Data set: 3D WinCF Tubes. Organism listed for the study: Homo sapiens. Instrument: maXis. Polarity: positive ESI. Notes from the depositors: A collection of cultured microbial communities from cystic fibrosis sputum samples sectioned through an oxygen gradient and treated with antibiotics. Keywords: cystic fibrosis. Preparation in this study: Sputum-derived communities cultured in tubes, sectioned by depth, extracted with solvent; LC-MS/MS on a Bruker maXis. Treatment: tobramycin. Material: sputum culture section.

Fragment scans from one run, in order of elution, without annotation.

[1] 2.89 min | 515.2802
ABUNDANT (>33%): 187.1029. LESS ABUNDANT (8-33%): 86.0938, 139.0860, 143.1127, 166.0988, 171.1073, 213.1141, 228.1250, 236.1614, 241.1202, 260.1031, 268.0724, 308.1364, 327.1632.

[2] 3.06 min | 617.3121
ABUNDANT (>33%): 391.1467, 617.3135. LESS ABUNDANT (8-33%): 199.1768, 219.0935, 227.1733, 229.1538, 302.0910, 316.1914, 373.1329, 375.1584, 399.2291, 415.1794, 486.2140, 500.2812.

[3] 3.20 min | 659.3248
ABUNDANT (>33%): 231.0954, 298.1425, 316.1486, 344.1931, 401.2336, 411.2353, 429.2325. LESS ABUNDANT (8-33%): 86.0885, 156.0787, 199.1785, 263.0940, 270.0525, 499.2765, 659.3239.

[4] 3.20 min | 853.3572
ABUNDANT (>33%): 407.1924, 408.1982. LESS ABUNDANT (8-33%): 229.0647, 242.1106, 318.1451, 409.2022, 458.1840, 599.5795, 601.2404, 640.2932, 678.6054, 694.9943, 793.7113, 807.9969.

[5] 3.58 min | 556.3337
ABUNDANT (>33%): 185.1624, 213.1579, 231.0932. LESS ABUNDANT (8-33%): 102.0529, 119.0463, 142.1248, 173.0873, 184.0667, 194.0784, 201.1257, 232.0939, 241.0782, 345.1822, 353.0900.

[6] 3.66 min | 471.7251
ABUNDANT (>33%): 215.1350, 229.1522. LESS ABUNDANT (8-33%): 84.0758, 141.0958, 171.0833, 181.0932, 183.1470, 188.0745, 195.0738, 249.2296, 303.9120, 306.1584, 356.1035, 427.1372.

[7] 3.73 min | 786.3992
ABUNDANT (>33%): 300.1553, 301.1535. LESS ABUNDANT (8-33%): 84.0732, 145.0571, 168.0374, 175.1135, 229.1479, 282.1420, 302.1539, 310.1256, 349.2382, 441.2461, 459.2627, 735.2821.

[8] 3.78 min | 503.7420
ABUNDANT (>33%): 229.1526. LESS ABUNDANT (8-33%): 99.0368, 132.0937, 154.0437, 173.0859, 195.0877, 201.1199, 242.0388, 261.0662, 308.0811, 347.2348, 379.1636, 457.2159, 485.7853.

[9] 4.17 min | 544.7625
ABUNDANT (>33%): 129.1041, 159.0859, 177.7805, 244.1297, 263.1413, 272.1226, 440.2334, 458.1945. LESS ABUNDANT (8-33%): 167.1126, 255.1262, 302.1367, 360.0340, 412.1736, 542.2439.

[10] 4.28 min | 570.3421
ABUNDANT (>33%): 184.0707. LESS ABUNDANT (8-33%): 107.0428, 135.0785, 242.1319, 293.0734, 295.9800, 297.1714, 303.1467, 303.9467, 346.1654, 397.1469, 419.2138, 429.2201, 430.2008.

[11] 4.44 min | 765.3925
ABUNDANT (>33%): 302.1477. LESS ABUNDANT (8-33%): 226.1522, 303.1522, 555.2939, 556.3008. LOW ABUNDANCE (<8%): 173.1303, 175.0897, 189.0762, 256.1400, 289.1322, 464.2570, 567.2013, 662.2933, 684.8118.

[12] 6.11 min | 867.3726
ABUNDANT (>33%): 453.1677. LESS ABUNDANT (8-33%): 454.1702, 455.1690. LOW ABUNDANCE (<8%): 437.1982, 456.1714.
